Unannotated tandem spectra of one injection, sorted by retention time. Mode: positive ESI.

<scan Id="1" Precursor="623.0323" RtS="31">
<mz>331.955 351.959 373.961 393.971 455.985 475.998 477.987 540.005 558.016 623.032</mz>
<intensity>0.375 0.245 0.259 0.533 0.458 0.611 0.379 0.862 0.320 1.000</intensity>
</scan>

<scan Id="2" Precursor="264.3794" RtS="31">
<mz>100.075 120.081 121.085 149.058 166.086 167.090 200.127 218.137 228.124 246.134</mz>
<intensity>0.103 1.000 0.115 0.057 0.883 0.128 0.119 0.053 0.113 0.139</intensity>
</scan>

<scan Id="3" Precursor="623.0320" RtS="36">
<mz>289.944 351.962 373.964 393.971 413.976 475.994 477.991 540.006 558.014 623.033</mz>
<intensity>0.276 0.243 0.301 0.313 0.247 0.303 0.324 0.715 0.510 1.000</intensity>
</scan>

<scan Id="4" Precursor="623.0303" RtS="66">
<mz>289.943 309.952 393.971 413.977 455.985 475.993 477.992 540.006 558.018 623.032</mz>
<intensity>0.228 0.149 0.358 0.222 0.286 0.328 0.452 0.604 0.163 1.000</intensity>
</scan>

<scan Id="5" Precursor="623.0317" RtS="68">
<mz>289.941 393.971 413.977 415.972 455.986 475.992 477.986 540.004 558.012 623.032</mz>
<intensity>0.127 0.154 0.199 0.171 0.198 0.246 0.281 0.523 0.192 1.000</intensity>
</scan>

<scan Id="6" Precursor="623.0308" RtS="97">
<mz>289.943 331.953 393.971 413.974 415.968 455.986 477.989 540.005 558.017 623.030</mz>
<intensity>0.250 0.203 0.332 0.305 0.261 0.246 0.525 0.631 0.438 1.000</intensity>
</scan>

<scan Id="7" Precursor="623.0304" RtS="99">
<mz>393.968 413.976 415.973 455.988 475.992 477.989 540.005 541.008 558.015 623.031</mz>
<intensity>0.297 0.209 0.307 0.320 0.382 0.413 0.607 0.180 0.316 1.000</intensity>
</scan>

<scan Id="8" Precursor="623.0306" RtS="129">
<mz>290.929 331.953 393.969 413.977 455.985 475.993 477.988 540.003 558.009 623.032</mz>
<intensity>0.235 0.245 0.591 0.444 0.480 0.417 0.426 0.925 0.402 1.000</intensity>
</scan>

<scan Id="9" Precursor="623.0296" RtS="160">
<mz>331.953 393.969 413.976 415.969 455.985 475.991 477.984 540.003 558.018 623.031</mz>
<intensity>0.267 0.526 0.224 0.332 0.306 0.240 0.328 0.978 0.275 1.000</intensity>
</scan>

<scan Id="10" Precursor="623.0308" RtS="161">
<mz>289.941 311.943 331.953 393.967 413.980 455.986 475.992 477.992 540.003 623.029</mz>
<intensity>0.249 0.241 0.261 0.416 0.340 0.206 0.407 0.343 1.000 0.941</intensity>
</scan>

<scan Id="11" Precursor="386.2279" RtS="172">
<mz>110.071 138.057 144.101 156.076 187.146 225.139 276.174 340.221 386.228</mz>
<intensity>0.222 0.043 0.050 0.062 0.082 0.048 0.039 0.290 1.000</intensity>
</scan>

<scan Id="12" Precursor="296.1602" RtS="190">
<mz>120.080 133.103 136.077 137.062 162.101 167.082 196.098 247.239 265.253 296.160</mz>
<intensity>0.067 0.090 0.165 0.096 0.372 0.061 0.088 0.091 0.063 1.000</intensity>
</scan>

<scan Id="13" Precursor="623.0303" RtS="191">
<mz>201.126 289.947 393.970 415.970 455.980 475.989 477.991 540.007 558.019 623.032</mz>
<intensity>0.213 0.344 0.554 0.324 0.416 0.335 0.284 0.768 0.364 1.000</intensity>
</scan>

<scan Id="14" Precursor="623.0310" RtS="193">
<mz>331.956 393.970 413.970 415.969 475.992 477.987 540.003 558.017 621.307 623.030</mz>
<intensity>0.211 0.416 0.204 0.276 0.268 0.392 0.616 0.348 0.183 1.000</intensity>
</scan>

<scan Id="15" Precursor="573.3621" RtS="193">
<mz>136.078 173.132 189.128 193.124 215.142 233.156 251.164 269.174 270.177 271.179</mz>
<intensity>0.054 0.058 0.063 0.077 0.065 0.144 0.165 1.000 0.216 0.069</intensity>
</scan>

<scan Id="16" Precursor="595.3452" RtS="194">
<mz>136.074 156.079 174.055 187.108 200.136 248.024 309.166 310.173 311.149 421.001</mz>
<intensity>0.096 0.168 0.097 0.222 0.098 0.117 1.000 0.202 0.118 0.083</intensity>
</scan>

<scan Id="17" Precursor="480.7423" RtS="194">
<mz>136.076 146.060 147.062 174.056 192.065 193.069 196.094 215.139 309.162 480.749</mz>
<intensity>0.094 0.576 0.240 0.272 1.000 0.140 0.197 0.309 0.099 0.087</intensity>
</scan>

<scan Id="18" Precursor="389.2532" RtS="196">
<mz>194.106 195.111 216.088 240.089 248.151 265.178 300.104 371.229 372.230 389.253</mz>
<intensity>0.212 0.210 0.221 0.169 0.156 0.214 0.122 0.354 0.152 1.000</intensity>
</scan>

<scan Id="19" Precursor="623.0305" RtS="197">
<mz>269.941 287.945 393.968 413.973 415.971 475.993 477.988 540.004 558.018 623.032</mz>
<intensity>0.274 0.324 0.274 0.430 0.476 0.586 0.633 0.908 0.496 1.000</intensity>
</scan>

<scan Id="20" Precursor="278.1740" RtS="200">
<mz>107.049 120.082 131.051 131.129 147.042 163.077 225.090 249.145 257.169 278.173</mz>
<intensity>0.241 0.142 0.092 0.197 0.148 0.145 0.210 0.100 0.099 1.000</intensity>
</scan>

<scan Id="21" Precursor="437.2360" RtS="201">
<mz>107.084 136.076 170.095 187.106 219.158 244.163 329.185 435.168 435.214 437.236</mz>
<intensity>0.066 0.098 0.062 0.071 0.063 0.089 0.134 0.055 0.059 1.000</intensity>
</scan>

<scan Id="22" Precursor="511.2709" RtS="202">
<mz>129.101 136.076 137.076 151.040 169.133 431.742 494.206 495.257 509.240 511.271</mz>
<intensity>0.132 0.111 0.058 0.066 0.062 0.057 0.063 0.062 0.062 1.000</intensity>
</scan>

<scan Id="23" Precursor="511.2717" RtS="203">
<mz>114.091 129.104 131.084 136.077 171.075 171.112 269.128 281.137 281.150 511.272</mz>
<intensity>0.057 0.103 0.071 0.120 0.056 0.056 0.077 0.056 0.055 1.000</intensity>
</scan>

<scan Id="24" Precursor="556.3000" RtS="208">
<mz>110.072 142.124 173.127 229.152 237.070 267.121 351.083 553.297 554.310 556.302</mz>
<intensity>0.174 0.138 0.132 0.230 0.143 0.225 0.165 0.187 0.154 1.000</intensity>
</scan>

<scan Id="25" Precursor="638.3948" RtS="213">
<mz>133.085 145.083 177.110 195.119 233.143 283.179 327.197 621.367 622.370 638.394</mz>
<intensity>0.335 0.067 0.174 0.057 0.070 0.056 0.064 1.000 0.261 0.884</intensity>
</scan>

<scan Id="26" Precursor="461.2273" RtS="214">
<mz>205.086 215.140 219.068 228.136 253.083 285.112 316.125 398.197 443.214 461.227</mz>
<intensity>0.075 0.145 0.073 0.112 0.090 0.246 0.077 0.147 0.096 1.000</intensity>
</scan>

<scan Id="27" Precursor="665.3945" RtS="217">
<mz>133.085 145.086 177.112 189.114 221.137 233.138 234.142 265.165 277.164 665.393</mz>
<intensity>0.336 0.118 0.380 0.072 0.098 0.132 0.070 0.115 0.085 1.000</intensity>
</scan>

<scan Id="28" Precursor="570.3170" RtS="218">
<mz>171.149 213.121 215.135 217.087 229.158 235.105 245.113 257.086 294.128 570.315</mz>
<intensity>0.205 0.252 0.226 0.207 0.302 0.328 0.197 0.484 0.226 1.000</intensity>
</scan>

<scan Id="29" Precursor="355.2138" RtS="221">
<mz>133.086 139.084 145.085 161.100 177.112 189.113 214.128 283.174 295.172 327.201</mz>
<intensity>1.000 0.234 0.446 0.182 0.537 0.214 0.158 0.203 0.209 0.152</intensity>
</scan>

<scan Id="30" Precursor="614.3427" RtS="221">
<mz>177.111 181.050 185.127 194.091 311.140 315.130 387.224 472.212 612.330 614.343</mz>
<intensity>0.106 0.112 0.132 0.101 0.115 0.106 0.113 0.115 0.132 1.000</intensity>
</scan>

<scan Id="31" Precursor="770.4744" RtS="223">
<mz>117.093 133.086 134.088 145.085 177.110 178.115 233.136 753.447 754.449 770.474</mz>
<intensity>0.028 0.468 0.038 0.067 0.106 0.040 0.034 0.302 0.087 1.000</intensity>
</scan>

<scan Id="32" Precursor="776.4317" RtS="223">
<mz>755.459 772.475 773.479 776.432</mz>
<intensity>0.016 0.066 0.016 1.000</intensity>
</scan>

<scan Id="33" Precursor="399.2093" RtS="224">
<mz>133.087 305.157 349.182 361.185 388.218 388.720 396.198 396.702 397.200 399.209</mz>
<intensity>0.074 0.064 0.073 0.062 0.138 0.089 0.058 0.113 0.063 1.000</intensity>
</scan>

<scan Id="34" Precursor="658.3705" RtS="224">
<mz>139.066 171.111 206.120 396.198 525.303 543.315 655.343 655.863 656.354 658.369</mz>
<intensity>0.041 0.041 0.060 0.040 0.085 0.048 0.059 0.057 0.052 1.000</intensity>
</scan>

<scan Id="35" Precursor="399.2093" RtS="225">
<mz>133.086 317.154 349.182 388.219 388.718 393.205 396.201 396.703 397.202 399.209</mz>
<intensity>0.077 0.084 0.108 0.137 0.146 0.085 0.068 0.174 0.094 1.000</intensity>
</scan>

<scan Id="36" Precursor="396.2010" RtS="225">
<mz>133.085 177.112 349.183 377.227 377.728 378.228 388.217 388.720 393.209 396.202</mz>
<intensity>0.552 0.447 0.377 0.660 0.251 0.238 0.621 0.265 0.248 1.000</intensity>
</scan>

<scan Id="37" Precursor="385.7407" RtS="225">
<mz>133.086 145.085 177.112 178.114 225.119 333.201 349.182 361.182 371.227 377.226</mz>
<intensity>1.000 0.269 0.339 0.166 0.251 0.237 0.166 0.171 0.151 0.516</intensity>
</scan>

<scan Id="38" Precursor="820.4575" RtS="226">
<mz>133.085 799.484 816.504 817.506 818.500 820.460</mz>
<intensity>0.024 0.017 0.043 0.030 0.019 1.000</intensity>
</scan>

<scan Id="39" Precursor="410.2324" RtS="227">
<mz>133.086 177.112 305.158 349.183 393.209 399.240 399.743 400.243 405.208 410.232</mz>
<intensity>1.000 0.526 0.260 0.491 0.405 0.492 0.354 0.319 0.309 0.266</intensity>
</scan>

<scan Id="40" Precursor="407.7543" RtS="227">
<mz>133.086 145.086 177.112 258.156 280.170 371.232 393.208 399.241 399.740 405.208</mz>
<intensity>1.000 0.318 0.862 0.217 0.212 0.282 0.187 0.709 0.260 0.265</intensity>
</scan>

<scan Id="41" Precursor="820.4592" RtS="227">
<mz>133.083 229.152 477.200 799.482 816.505 817.519 818.889 820.458</mz>
<intensity>0.017 0.014 0.020 0.016 0.043 0.048 0.013 1.000</intensity>
</scan>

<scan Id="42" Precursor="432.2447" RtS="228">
<mz>133.086 177.112 221.139 261.130 305.157 349.183 393.210 405.209 421.251 421.755</mz>
<intensity>1.000 0.799 0.229 0.279 0.488 0.323 0.406 0.347 0.406 0.384</intensity>
</scan>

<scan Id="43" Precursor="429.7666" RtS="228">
<mz>133.086 145.086 177.113 192.118 239.152 283.176 349.183 371.226 421.253 421.756</mz>
<intensity>1.000 0.186 0.629 0.177 0.228 0.178 0.219 0.260 0.814 0.304</intensity>
</scan>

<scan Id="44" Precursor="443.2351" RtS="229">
<mz>133.085 177.112 349.182 393.209 432.244 432.747 437.234 440.228 440.728 443.235</mz>
<intensity>0.116 0.087 0.090 0.114 0.285 0.137 0.079 0.114 0.126 1.000</intensity>
</scan>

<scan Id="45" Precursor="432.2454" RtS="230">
<mz>133.086 145.086 177.113 305.157 349.184 393.210 405.208 421.253 421.753 432.243</mz>
<intensity>1.000 0.183 0.435 0.206 0.233 0.286 0.199 0.239 0.164 0.280</intensity>
</scan>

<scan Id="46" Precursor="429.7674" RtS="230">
<mz>133.086 177.112 214.129 236.142 258.158 261.130 305.157 393.209 421.255 421.755</mz>
<intensity>0.894 0.782 0.165 0.203 0.165 0.154 0.174 0.196 1.000 0.308</intensity>
</scan>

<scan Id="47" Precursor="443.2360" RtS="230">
<mz>133.086 177.113 349.183 393.210 405.210 432.245 432.745 440.231 440.726 443.236</mz>
<intensity>0.161 0.126 0.141 0.107 0.113 0.379 0.174 0.139 0.166 1.000</intensity>
</scan>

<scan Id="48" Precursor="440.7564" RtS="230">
<mz>133.086 177.113 261.131 393.209 405.207 421.253 421.755 432.245 432.746 437.236</mz>
<intensity>0.441 0.356 0.133 0.167 0.177 0.315 0.259 1.000 0.276 0.170</intensity>
</scan>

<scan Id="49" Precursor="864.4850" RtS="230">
<mz>177.111 208.093 229.153 659.361 843.508 860.530 861.540 862.338 862.876 864.484</mz>
<intensity>0.023 0.032 0.046 0.035 0.025 0.093 0.030 0.022 0.022 1.000</intensity>
</scan>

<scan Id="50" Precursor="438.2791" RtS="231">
<mz>133.085 177.111 214.128 349.182 393.208 421.254 421.757 429.765 432.245 432.747</mz>
<intensity>0.825 0.660 0.248 0.276 0.278 1.000 0.476 0.293 0.900 0.243</intensity>
</scan>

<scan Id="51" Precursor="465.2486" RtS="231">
<mz>133.085 393.210 405.209 437.235 454.258 454.759 455.259 462.240 462.745 465.250</mz>
<intensity>0.176 0.108 0.094 0.146 0.520 0.199 0.077 0.141 0.131 1.000</intensity>
</scan>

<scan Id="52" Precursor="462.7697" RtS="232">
<mz>133.085 177.112 349.183 393.210 437.234 443.267 443.768 451.780 454.257 454.760</mz>
<intensity>0.447 0.328 0.196 0.239 0.246 0.492 0.215 0.189 1.000 0.360</intensity>
</scan>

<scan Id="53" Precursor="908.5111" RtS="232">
<mz>133.086 177.111 507.133 544.232 885.528 904.559 905.370 905.557 906.565 908.510</mz>
<intensity>0.022 0.023 0.019 0.023 0.024 0.095 0.021 0.068 0.037 1.000</intensity>
</scan>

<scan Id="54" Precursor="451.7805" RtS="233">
<mz>133.086 145.085 177.113 192.117 258.155 317.159 437.234 443.267 443.767 450.195</mz>
<intensity>1.000 0.295 0.555 0.158 0.234 0.169 0.241 0.647 0.166 0.303</intensity>
</scan>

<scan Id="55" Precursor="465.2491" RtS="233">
<mz>133.086 177.112 305.160 349.182 393.209 437.236 454.257 454.758 462.741 465.248</mz>
<intensity>0.427 0.450 0.138 0.138 0.152 0.227 0.490 0.224 0.204 1.000</intensity>
</scan>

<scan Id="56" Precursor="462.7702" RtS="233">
<mz>133.085 145.085 177.111 349.182 393.209 443.268 443.768 451.780 454.257 454.759</mz>
<intensity>1.000 0.144 0.590 0.164 0.179 0.359 0.191 0.174 0.731 0.270</intensity>
</scan>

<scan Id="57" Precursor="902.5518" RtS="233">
<mz>117.090 131.069 133.086 145.089 177.111 180.100 221.140 339.175 885.524 902.551</mz>
<intensity>0.057 0.068 0.405 0.060 0.124 0.058 0.057 0.074 0.098 1.000</intensity>
</scan>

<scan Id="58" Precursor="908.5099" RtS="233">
<mz>149.084 177.114 197.100 305.180 474.232 548.212 904.547 905.548 908.510</mz>
<intensity>0.093 0.063 0.071 0.075 0.066 0.091 0.077 0.073 1.000</intensity>
</scan>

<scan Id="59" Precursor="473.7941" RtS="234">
<mz>133.086 145.084 177.112 195.124 221.138 258.155 349.184 393.210 465.280 465.780</mz>
<intensity>1.000 0.175 0.612 0.179 0.160 0.216 0.169 0.212 0.680 0.210</intensity>
</scan>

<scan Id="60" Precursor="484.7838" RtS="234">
<mz>133.086 177.112 349.184 393.208 437.235 465.279 465.783 473.793 476.270 476.771</mz>
<intensity>0.453 0.284 0.179 0.202 0.236 0.545 0.186 0.292 1.000 0.377</intensity>
</scan>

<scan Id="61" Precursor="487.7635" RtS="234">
<mz>133.086 177.112 247.131 393.208 437.233 476.271 476.771 477.271 481.262 487.763</mz>
<intensity>0.321 0.206 0.196 0.198 0.218 0.675 0.623 0.210 0.176 1.000</intensity>
</scan>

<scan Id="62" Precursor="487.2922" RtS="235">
<mz>133.086 145.086 177.112 189.112 221.138 283.173 327.200 476.268 484.300 485.301</mz>
<intensity>1.000 0.165 0.565 0.127 0.145 0.159 0.127 0.216 0.160 0.181</intensity>
</scan>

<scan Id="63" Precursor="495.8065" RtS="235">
<mz>133.086 145.087 177.112 221.137 236.143 258.157 437.237 487.293 487.793 495.805</mz>
<intensity>1.000 0.182 0.810 0.297 0.169 0.189 0.230 0.810 0.289 0.166</intensity>
</scan>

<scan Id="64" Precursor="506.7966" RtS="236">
<mz>133.086 177.112 393.208 437.236 481.261 487.293 487.792 495.806 498.283 498.785</mz>
<intensity>0.394 0.227 0.132 0.119 0.130 0.321 0.127 0.273 1.000 0.543</intensity>
</scan>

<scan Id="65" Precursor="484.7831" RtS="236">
<mz>133.086 177.112 221.138 236.143 239.148 283.173 327.200 371.228 438.296 476.268</mz>
<intensity>1.000 0.720 0.200 0.225 0.173 0.259 0.200 0.193 0.165 0.171</intensity>
</scan>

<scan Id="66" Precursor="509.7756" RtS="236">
<mz>133.086 177.112 437.236 481.259 498.282 498.784 499.287 506.770 507.296 509.776</mz>
<intensity>0.227 0.164 0.209 0.218 0.513 0.645 0.265 0.184 0.231 1.000</intensity>
</scan>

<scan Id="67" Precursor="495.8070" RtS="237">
<mz>133.086 145.085 177.113 221.138 415.255 437.234 487.293 487.793 493.259 495.803</mz>
<intensity>1.000 0.234 0.625 0.221 0.181 0.180 0.435 0.273 0.198 0.191</intensity>
</scan>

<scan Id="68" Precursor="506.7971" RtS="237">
<mz>133.085 177.112 393.211 437.237 487.292 495.804 496.309 498.284 498.784 506.792</mz>
<intensity>1.000 0.453 0.234 0.227 0.337 0.468 0.240 0.787 0.483 0.193</intensity>
</scan>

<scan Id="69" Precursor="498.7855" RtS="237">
<mz>133.086 177.112 236.144 261.135 305.156 393.210 437.236 481.260 487.293 487.792</mz>
<intensity>1.000 0.485 0.133 0.136 0.120 0.229 0.245 0.240 0.261 0.132</intensity>
</scan>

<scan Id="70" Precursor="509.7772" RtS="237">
<mz>133.086 145.085 177.113 215.128 221.138 236.145 283.176 327.204 498.284 509.777</mz>
<intensity>1.000 0.216 0.785 0.170 0.305 0.215 0.230 0.251 0.205 0.213</intensity>
</scan>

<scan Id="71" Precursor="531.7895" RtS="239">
<mz>133.086 177.111 214.131 221.137 371.227 459.282 520.800 521.301 529.308 531.793</mz>
<intensity>1.000 0.833 0.261 0.262 0.239 0.278 0.413 0.269 0.313 0.661</intensity>
</scan>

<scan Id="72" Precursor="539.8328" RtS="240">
<mz>133.086 145.086 177.112 221.139 280.168 525.288 531.317 531.820 532.321 539.836</mz>
<intensity>1.000 0.197 0.770 0.203 0.194 0.186 0.586 0.345 0.217 0.396</intensity>
</scan>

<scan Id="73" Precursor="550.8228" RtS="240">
<mz>133.086 177.112 481.260 531.319 539.831 540.333 540.836 542.310 542.811 550.820</mz>
<intensity>0.454 0.375 0.261 0.227 0.503 0.270 0.176 1.000 0.534 0.436</intensity>
</scan>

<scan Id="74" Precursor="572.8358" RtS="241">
<mz>133.086 177.112 221.138 393.209 561.845 562.347 564.323 564.822 570.357 572.837</mz>
<intensity>0.655 0.466 0.222 0.304 1.000 0.648 0.917 0.684 0.302 0.934</intensity>
</scan>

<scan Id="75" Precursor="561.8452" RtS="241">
<mz>132.011 133.086 177.113 180.102 349.183 361.173 553.330 553.833 560.230 561.843</mz>
<intensity>0.225 1.000 0.581 0.200 0.179 0.327 0.360 0.221 0.820 0.474</intensity>
</scan>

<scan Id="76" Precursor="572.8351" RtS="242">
<mz>133.087 177.112 221.139 283.174 302.179 327.200 561.845 564.324 564.824 572.837</mz>
<intensity>1.000 0.587 0.239 0.155 0.182 0.144 0.306 0.310 0.323 0.288</intensity>
</scan>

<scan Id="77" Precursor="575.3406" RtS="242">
<mz>133.086 177.112 180.102 221.138 236.143 258.158 309.188 564.323 564.823 573.331</mz>
<intensity>1.000 0.641 0.153 0.321 0.262 0.196 0.194 0.182 0.232 0.196</intensity>
</scan>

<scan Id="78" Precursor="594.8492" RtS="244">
<mz>133.086 145.087 177.112 221.137 493.261 584.362 586.334 587.339 593.327 594.849</mz>
<intensity>1.000 0.153 0.377 0.148 0.131 0.144 0.233 0.193 0.230 0.324</intensity>
</scan>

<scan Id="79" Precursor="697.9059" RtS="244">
<mz>133.086 177.114 305.158 393.207 686.914 687.417 689.396 695.432 695.924 697.901</mz>
<intensity>1.000 0.342 0.385 0.301 0.576 0.330 0.730 0.503 0.380 0.776</intensity>
</scan>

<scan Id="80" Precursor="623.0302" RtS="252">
<mz>180.100 236.127 331.952 351.960 393.970 475.991 477.987 540.006 558.018 623.034</mz>
<intensity>0.380 0.293 0.277 0.362 0.464 0.556 0.562 0.903 0.464 1.000</intensity>
</scan>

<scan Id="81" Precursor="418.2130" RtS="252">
<mz>120.081 235.123 249.138 250.142 294.136 295.140 418.213</mz>
<intensity>0.052 0.105 0.061 0.045 1.000 0.209 0.567</intensity>
</scan>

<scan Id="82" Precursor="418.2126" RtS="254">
<mz>120.081 234.111 235.124 249.138 250.146 294.137 295.140 316.147 372.106 418.212</mz>
<intensity>0.093 0.064 0.116 0.114 0.090 1.000 0.288 0.059 0.062 0.808</intensity>
</scan>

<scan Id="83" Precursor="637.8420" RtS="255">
<mz>185.165 226.119 229.154 355.163 510.223 511.227 545.306 583.307 635.308 636.316</mz>
<intensity>0.144 0.171 1.000 0.187 0.322 0.107 0.212 0.192 0.291 0.228</intensity>
</scan>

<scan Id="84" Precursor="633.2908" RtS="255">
<mz>120.078 229.155 305.189 343.129 449.193 450.202 508.208 510.223 511.223 633.287</mz>
<intensity>0.166 0.106 0.119 0.294 0.105 0.136 0.229 1.000 0.148 0.254</intensity>
</scan>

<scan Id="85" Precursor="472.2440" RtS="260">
<mz>124.074 168.065 180.102 181.105 303.170 304.174 345.146 347.160 348.162 472.244</mz>
<intensity>0.059 0.070 1.000 0.130 0.274 0.053 0.085 0.430 0.057 0.355</intensity>
</scan>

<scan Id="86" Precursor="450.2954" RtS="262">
<mz>110.071 128.070 156.076 273.219 430.331 431.334 432.338 450.295</mz>
<intensity>0.055 0.157 0.042 0.061 1.000 0.401 0.095 0.179</intensity>
</scan>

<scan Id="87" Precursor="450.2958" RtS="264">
<mz>110.071 128.070 137.060 274.228 293.150 430.331 431.334 432.337 448.339 450.296</mz>
<intensity>0.140 0.186 0.053 0.044 0.056 1.000 0.330 0.043 0.056 0.532</intensity>
</scan>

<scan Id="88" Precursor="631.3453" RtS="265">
<mz>202.085 327.168 328.171</mz>
<intensity>0.133 1.000 0.219</intensity>
</scan>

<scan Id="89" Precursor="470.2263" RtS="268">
<mz>162.090 168.098 309.122 317.148 327.132 345.144 346.146 467.292 468.307 470.227</mz>
<intensity>0.080 0.055 0.067 0.066 0.066 1.000 0.249 0.074 0.103 0.374</intensity>
</scan>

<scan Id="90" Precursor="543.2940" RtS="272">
<mz>159.113 180.106 271.143 272.153 297.158 298.167 299.174 420.229 541.288 543.293</mz>
<intensity>0.497 0.457 0.434 1.000 0.600 0.794 0.411 0.531 0.486 0.757</intensity>
</scan>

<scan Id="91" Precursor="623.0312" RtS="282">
<mz>180.099 331.952 393.972 413.975 455.985 475.993 477.987 540.005 558.018 623.031</mz>
<intensity>0.335 0.407 0.332 0.586 0.303 0.404 0.507 0.997 0.367 1.000</intensity>
</scan>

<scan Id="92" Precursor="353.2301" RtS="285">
<mz>115.053 179.070 180.076 211.146 289.222 299.161 335.230 351.177 351.223 353.229</mz>
<intensity>0.044 0.151 0.060 0.054 0.049 0.077 0.079 0.049 0.087 1.000</intensity>
</scan>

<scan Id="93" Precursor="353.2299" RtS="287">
<mz>109.101 123.084 137.061 145.100 179.071 180.101 317.172 351.183 351.221 353.230</mz>
<intensity>0.043 0.083 0.061 0.053 0.143 0.068 0.052 0.043 0.073 1.000</intensity>
</scan>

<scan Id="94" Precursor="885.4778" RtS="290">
<mz>347.162 379.226 389.211 407.218 421.255 427.267 443.241 444.246 445.252 461.248</mz>
<intensity>0.060 0.065 0.187 0.137 0.063 0.106 1.000 0.430 0.089 0.167</intensity>
</scan>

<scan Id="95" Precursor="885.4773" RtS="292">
<mz>163.091 265.155 344.257 361.284 362.286 363.243 379.295 380.295 461.254 463.258</mz>
<intensity>0.070 0.071 0.176 0.433 0.181 0.066 1.000 0.239 0.097 0.074</intensity>
</scan>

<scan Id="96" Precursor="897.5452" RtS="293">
<mz>344.252 361.282 362.289 365.316 379.295 380.297 383.328 405.225 501.242 502.250</mz>
<intensity>0.091 0.345 0.099 0.149 1.000 0.182 0.119 0.066 0.074 0.064</intensity>
</scan>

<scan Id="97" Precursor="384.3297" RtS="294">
<mz>348.289 365.316 366.318 367.321 384.328</mz>
<intensity>0.151 1.000 0.404 0.074 0.069</intensity>
</scan>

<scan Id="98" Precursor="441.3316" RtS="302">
<mz>129.070 130.087 133.102 145.100 147.115 379.300 389.272 407.281 425.289 441.332</mz>
<intensity>0.113 0.217 0.103 0.139 0.108 0.101 0.183 0.116 0.105 1.000</intensity>
</scan>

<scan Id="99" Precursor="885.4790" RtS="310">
<mz>361.217 389.211 407.222 425.233 443.244 444.246 445.250</mz>
<intensity>0.043 0.109 0.135 0.043 1.000 0.266 0.052</intensity>
</scan>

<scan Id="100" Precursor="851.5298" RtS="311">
<mz>389.211 407.221 425.233 443.243 444.245</mz>
<intensity>0.075 0.129 0.044 1.000 0.282</intensity>
</scan>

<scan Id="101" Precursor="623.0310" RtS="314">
<mz>269.934 289.943 351.962 393.967 415.970 455.985 475.992 477.987 540.003 623.030</mz>
<intensity>0.201 0.215 0.230 0.209 0.274 0.192 0.321 0.257 0.677 1.000</intensity>
</scan>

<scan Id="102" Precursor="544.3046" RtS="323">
<mz>162.112 163.114 180.100 341.191 485.231 486.230 544.303</mz>
<intensity>1.000 0.112 0.043 0.042 0.093 0.041 0.202</intensity>
</scan>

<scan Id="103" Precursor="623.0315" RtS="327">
<mz>331.955 393.968 413.974 455.984 475.993 477.987 540.004 541.008 558.014 623.034</mz>
<intensity>0.239 0.419 0.251 0.288 0.265 0.596 1.000 0.307 0.467 0.876</intensity>
</scan>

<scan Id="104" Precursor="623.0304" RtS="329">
<mz>331.954 351.959 353.953 393.972 455.990 475.998 477.989 540.004 558.015 623.034</mz>
<intensity>0.381 0.454 0.300 0.526 0.491 0.531 0.475 0.914 0.978 1.000</intensity>
</scan>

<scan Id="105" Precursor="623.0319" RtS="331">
<mz>331.954 333.947 357.278 393.970 415.973 416.963 475.993 477.990 540.006 623.030</mz>
<intensity>0.301 0.285 0.359 0.398 0.215 0.209 0.401 0.350 0.713 1.000</intensity>
</scan>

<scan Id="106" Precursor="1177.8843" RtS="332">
<mz>243.211 340.278 357.279 358.280 375.289 376.288 749.573 750.580 751.570 786.594</mz>
<intensity>0.055 0.070 1.000 0.216 0.195 0.127 0.112 0.070 0.071 0.088</intensity>
</scan>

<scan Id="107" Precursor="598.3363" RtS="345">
<mz>147.116 162.055 163.059 190.049 191.056 208.060 209.062 254.203 355.263 356.267</mz>
<intensity>0.043 0.608 0.052 0.149 0.054 1.000 0.102 0.046 0.166 0.051</intensity>
</scan>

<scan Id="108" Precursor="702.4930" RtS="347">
<mz>240.266 252.269 270.279 271.281 288.289 289.293 290.297 415.208 702.494</mz>
<intensity>0.076 0.059 0.371 0.155 1.000 0.266 0.043 0.071 0.087</intensity>
</scan>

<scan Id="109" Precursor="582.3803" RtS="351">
<mz>151.078 165.090 177.087 195.047 442.371 546.361 547.361 548.364 564.373 565.376</mz>
<intensity>0.121 0.185 0.093 0.088 0.109 1.000 0.559 0.124 0.182 0.100</intensity>
</scan>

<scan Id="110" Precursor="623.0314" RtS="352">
<mz>269.934 289.939 393.967 413.975 415.974 455.990 475.994 477.988 540.006 623.032</mz>
<intensity>0.178 0.234 0.204 0.216 0.183 0.175 0.246 0.303 0.570 1.000</intensity>
</scan>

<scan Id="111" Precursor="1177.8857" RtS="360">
<mz>339.269 357.282 358.283 359.285 375.289 376.292 785.595 786.598 787.598</mz>
<intensity>0.173 1.000 0.608 0.076 0.202 0.043 0.733 0.609 0.160</intensity>
</scan>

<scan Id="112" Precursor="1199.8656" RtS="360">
<mz>415.283 416.286 433.293 807.575 808.576 809.579</mz>
<intensity>1.000 0.237 0.074 0.399 0.169 0.065</intensity>
</scan>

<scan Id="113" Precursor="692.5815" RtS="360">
<mz>282.279 283.282 300.289 301.292</mz>
<intensity>0.338 0.105 1.000 0.190</intensity>
</scan>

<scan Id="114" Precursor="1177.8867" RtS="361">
<mz>339.269 357.282 357.901 358.284 359.285 375.290 376.293 785.595 786.597 787.599</mz>
<intensity>0.362 1.000 0.081 0.819 0.128 0.421 0.093 0.891 0.763 0.332</intensity>
</scan>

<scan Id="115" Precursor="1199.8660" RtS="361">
<mz>415.283 416.285 433.292 807.575 808.579 809.578</mz>
<intensity>1.000 0.269 0.085 0.438 0.210 0.061</intensity>
</scan>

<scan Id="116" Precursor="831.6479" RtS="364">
<mz>191.180 203.179 299.257 355.268 357.280 393.350 439.356 440.273 440.361 441.360</mz>
<intensity>0.413 1.000 0.174 0.160 0.469 0.366 0.991 0.219 0.198 0.140</intensity>
</scan>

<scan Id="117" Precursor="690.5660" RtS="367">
<mz>252.268 264.268 282.279 283.281 300.290 301.293</mz>
<intensity>0.089 0.051 1.000 0.217 0.894 0.139</intensity>
</scan>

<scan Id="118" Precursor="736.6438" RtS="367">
<mz>252.269 282.280 283.282 300.290 301.293</mz>
<intensity>0.088 1.000 0.205 0.860 0.158</intensity>
</scan>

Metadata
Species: Homo sapiens
Mass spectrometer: maXis
Study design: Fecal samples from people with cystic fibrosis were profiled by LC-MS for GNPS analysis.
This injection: clinical group: cystic fibrosis; material: feces
Title: CF Fecal study
MassIVE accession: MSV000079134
